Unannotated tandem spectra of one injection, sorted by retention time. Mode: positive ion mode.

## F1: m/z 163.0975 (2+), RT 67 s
STRONG (25-100%): 163.0976 122.0711 81.0446 54.0341
WEAK (0-25%): 140.0815 136.0869 123.0789 122.0474 121.0758 110.0711 95.0602 89.0596 82.0525 57.0701 55.0545

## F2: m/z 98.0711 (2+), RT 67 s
STRONG (25-100%): 98.0712 81.0446
WEAK (0-25%): 71.0603 57.0450 57.0211 56.0497 56.0372 54.0341

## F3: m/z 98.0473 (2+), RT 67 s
STRONG (25-100%): 98.0474 81.0447 57.0450 56.0372 54.0341
WEAK (0-25%): 71.0604 57.0211

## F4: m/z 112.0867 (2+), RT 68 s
STRONG (25-100%): 112.0868 71.0365 70.0526
WEAK (0-25%): 95.0603 85.0759 71.0603 55.0181

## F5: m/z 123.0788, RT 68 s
STRONG (25-100%): 82.0525
WEAK (0-25%): 123.0790

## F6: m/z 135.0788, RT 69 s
STRONG (25-100%): 135.0790 94.0525 93.0447
WEAK (0-25%): 68.0369

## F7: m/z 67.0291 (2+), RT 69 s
STRONG (25-100%): 67.0291

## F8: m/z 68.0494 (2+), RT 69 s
STRONG (25-100%): 68.0495 68.0325
WEAK (0-25%): 68.0261 67.0292

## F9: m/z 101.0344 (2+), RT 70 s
STRONG (25-100%): 59.0606
WEAK (0-25%): 101.0345 60.0446 57.0701 55.0545

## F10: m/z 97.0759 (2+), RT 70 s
STRONG (25-100%): 97.0759
WEAK (0-25%): 82.0524 80.0493 70.0651 69.0447 68.0495 57.0575 56.0497 56.0133 55.0545 54.0341

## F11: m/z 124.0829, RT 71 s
STRONG (25-100%): 124.0868
WEAK (0-25%): 83.0602 83.0558 82.0524

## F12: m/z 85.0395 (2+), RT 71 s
STRONG (25-100%): 85.0395
WEAK (0-25%): 68.0495 58.0653

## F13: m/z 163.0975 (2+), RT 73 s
STRONG (25-100%): 163.0976 122.0711 81.0446 54.0341
WEAK (0-25%): 140.0816 136.0868 123.0790 122.0473 95.0603 89.0596 82.0524 57.0701 55.0545

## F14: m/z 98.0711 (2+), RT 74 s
STRONG (25-100%): 98.0712 81.0446
WEAK (0-25%): 71.0603 57.0450 57.0211 56.0371 54.0341

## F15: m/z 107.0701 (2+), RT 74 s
STRONG (25-100%): 66.0339

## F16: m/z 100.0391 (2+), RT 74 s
STRONG (25-100%): 100.0392 83.0603 83.0239 72.0682 59.0606 58.0528 58.0402 57.0450
WEAK (0-25%): 85.0395 83.0684 59.0242 58.0654 58.0290 56.0497

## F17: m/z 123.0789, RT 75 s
STRONG (25-100%): 82.0525
WEAK (0-25%): 123.0789

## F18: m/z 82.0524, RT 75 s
STRONG (25-100%): 82.0524 55.0374
WEAK (0-25%): 67.0292 54.0341

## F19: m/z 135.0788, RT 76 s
STRONG (25-100%): 135.0789 94.0524 93.0446
WEAK (0-25%): 68.0369

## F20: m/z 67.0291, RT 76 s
STRONG (25-100%): 67.0291

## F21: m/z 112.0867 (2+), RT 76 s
STRONG (25-100%): 112.0868 71.0365 70.0525
WEAK (0-25%): 95.0602 85.0759 71.0603 68.0495 59.0606 55.0181

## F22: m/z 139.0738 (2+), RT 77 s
STRONG (25-100%): 98.0474
WEAK (0-25%): 139.0740 122.0712 99.0426 98.0711 97.0760 81.0446 68.9971 58.0290 57.0212 56.0497

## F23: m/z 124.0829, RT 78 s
STRONG (25-100%): 124.0869
WEAK (0-25%): 83.0602 83.0559 82.0524

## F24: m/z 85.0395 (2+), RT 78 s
STRONG (25-100%): 85.0395
WEAK (0-25%): 68.0495 67.0543 57.0449

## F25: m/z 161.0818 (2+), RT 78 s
STRONG (25-100%): 161.0820 121.0633 120.0555 93.0447 79.0290 68.0495
WEAK (0-25%): 134.0712 119.0603 111.0552 108.0555 107.0602 96.0443 95.0603 94.0524 92.0493 69.0448 67.0291 66.0339 54.0341

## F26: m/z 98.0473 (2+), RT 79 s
STRONG (25-100%): 98.0474 81.0446 57.0450 54.0341
WEAK (0-25%): 71.0604 57.0212 56.0372

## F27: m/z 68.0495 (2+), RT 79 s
STRONG (25-100%): 68.0495 68.0325
WEAK (0-25%): 68.0262 67.0292

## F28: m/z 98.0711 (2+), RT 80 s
STRONG (25-100%): 98.0712 81.0447
WEAK (0-25%): 71.0603 57.0450 57.0212 56.0372 54.0341

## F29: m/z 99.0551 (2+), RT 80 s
STRONG (25-100%): 99.0552 82.0651 58.0290 57.0450
WEAK (0-25%): 82.0480 81.0698 81.0448 79.0542 72.0444 71.0603 71.0492 58.0654 58.0528 57.0211 56.0497 55.0375 54.0341

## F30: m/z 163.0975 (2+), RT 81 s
STRONG (25-100%): 163.0977 122.0711 81.0446 54.0341
WEAK (0-25%): 140.0817 136.0869 123.0790 122.0474 110.0713 95.0603 89.0596 82.0525 57.0701 55.0545

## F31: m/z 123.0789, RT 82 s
STRONG (25-100%): 82.0525
WEAK (0-25%): 123.0789

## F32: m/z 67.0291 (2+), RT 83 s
STRONG (25-100%): 67.0291

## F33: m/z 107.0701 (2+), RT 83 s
STRONG (25-100%): 66.0339

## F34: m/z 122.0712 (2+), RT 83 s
STRONG (25-100%): 122.0712
WEAK (0-25%): 105.0447 95.0603 94.0525 82.0525 82.0483 81.0447 81.0209 68.0495 67.0292 58.0290 54.0341 52.0185

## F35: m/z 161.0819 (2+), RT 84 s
STRONG (25-100%): 161.0820 121.0633 120.0555 93.0447 79.0290 68.0495
WEAK (0-25%): 134.0712 119.0603 111.0552 108.0555 107.0603 96.0443 95.0603 94.0524 92.0493 69.0447 67.0291 54.0341

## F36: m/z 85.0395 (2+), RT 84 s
STRONG (25-100%): 85.0396
WEAK (0-25%): 68.0496 67.0543 58.0653

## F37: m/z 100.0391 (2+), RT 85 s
STRONG (25-100%): 100.0393 83.0603 83.0239 72.0682 59.0606 58.0528 58.0402 57.0450
WEAK (0-25%): 85.0396 83.0684 59.0322 59.0241 58.0290 56.0498 55.0419

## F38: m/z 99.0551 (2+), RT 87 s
STRONG (25-100%): 99.0552 58.0290 57.0450
WEAK (0-25%): 82.0651 82.0480 82.0419 81.0698 79.0542 72.0444 71.0603 58.0654 58.0528 56.0497 55.0545 55.0374 54.0341

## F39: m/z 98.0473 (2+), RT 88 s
STRONG (25-100%): 98.0474 81.0446 57.0450 54.0341
WEAK (0-25%): 71.0603 57.0211 56.0372

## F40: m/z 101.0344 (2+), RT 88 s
STRONG (25-100%): 59.0606
WEAK (0-25%): 101.0345 60.0446 57.0701

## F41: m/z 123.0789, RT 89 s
STRONG (25-100%): 82.0525
WEAK (0-25%): 123.0790

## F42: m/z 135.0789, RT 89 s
STRONG (25-100%): 135.0790 94.0525 93.0447
WEAK (0-25%): 68.0369

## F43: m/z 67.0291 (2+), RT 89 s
STRONG (25-100%): 67.0292

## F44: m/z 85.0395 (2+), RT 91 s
STRONG (25-100%): 85.0396
WEAK (0-25%): 68.0495

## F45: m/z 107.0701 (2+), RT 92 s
STRONG (25-100%): 66.0339

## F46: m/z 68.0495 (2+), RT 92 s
STRONG (25-100%): 68.0495
WEAK (0-25%): 53.0024

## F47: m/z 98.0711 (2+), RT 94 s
STRONG (25-100%): 98.0712 81.0447
WEAK (0-25%): 71.0604 57.0450 57.0212 56.0497 56.0372 54.0341

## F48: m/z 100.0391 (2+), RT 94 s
STRONG (25-100%): 100.0392 83.0603 83.0239 72.0682 59.0606 58.0528 58.0402 57.0450
WEAK (0-25%): 85.0395 83.0683 59.0242 58.0289 56.0498 55.0419

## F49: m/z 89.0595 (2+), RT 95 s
STRONG (25-100%): 89.0596
WEAK (0-25%): 109.0192 94.8846 94.4630 82.3449 73.5492 72.0443 71.5654 71.0684 70.3774

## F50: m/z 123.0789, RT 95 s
STRONG (25-100%): 82.0525
WEAK (0-25%): 123.0790

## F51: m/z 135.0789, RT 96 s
STRONG (25-100%): 135.0790 94.0525 93.0447
WEAK (0-25%): 68.0369

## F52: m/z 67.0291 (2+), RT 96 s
STRONG (25-100%): 67.0291

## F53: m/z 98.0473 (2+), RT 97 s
STRONG (25-100%): 98.0474 81.0447 57.0450 54.0341
WEAK (0-25%): 71.0604 57.0212 56.0498 56.0372

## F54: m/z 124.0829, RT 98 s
STRONG (25-100%): 83.0603 83.0559 82.0525
WEAK (0-25%): 83.0495

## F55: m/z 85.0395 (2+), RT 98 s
STRONG (25-100%): 85.0396
WEAK (0-25%): 68.0495 67.0543 58.0654

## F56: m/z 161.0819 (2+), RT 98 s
STRONG (25-100%): 161.0820 121.0634 120.0556 93.0447 79.0290 68.0495
WEAK (0-25%): 134.0712 119.0603 111.0552 108.0555 107.0603 96.0443 95.0603 94.0525 92.0494 69.0447 67.0291 66.0339 54.0341

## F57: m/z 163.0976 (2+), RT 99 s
STRONG (25-100%): 163.0976 122.0712 81.0446 54.0341
WEAK (0-25%): 140.0816 136.0869 123.0789 122.0473 110.0711 95.0603 89.0596 82.0524 57.0701 55.0545

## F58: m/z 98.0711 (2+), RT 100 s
STRONG (25-100%): 98.0712 81.0446
WEAK (0-25%): 71.0603 57.0450 57.0211 56.0371 54.0341

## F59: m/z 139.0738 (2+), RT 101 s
STRONG (25-100%): 98.0473
WEAK (0-25%): 139.0740 122.0712 112.0504 99.0426 98.0711 97.0761 81.0446 68.9971 59.0606 58.0289 57.0449 57.0212 56.0497

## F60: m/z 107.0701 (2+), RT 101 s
STRONG (25-100%): 66.0339

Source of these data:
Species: Mus musculus
MS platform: Thermo Exactive Plus Orbitrap
Material: bone marrow-derived macrophages
Genotype: wild type
Time: 9 h
Method: HILIC, positive mode
Treatment: cystine starvation plus LPS
This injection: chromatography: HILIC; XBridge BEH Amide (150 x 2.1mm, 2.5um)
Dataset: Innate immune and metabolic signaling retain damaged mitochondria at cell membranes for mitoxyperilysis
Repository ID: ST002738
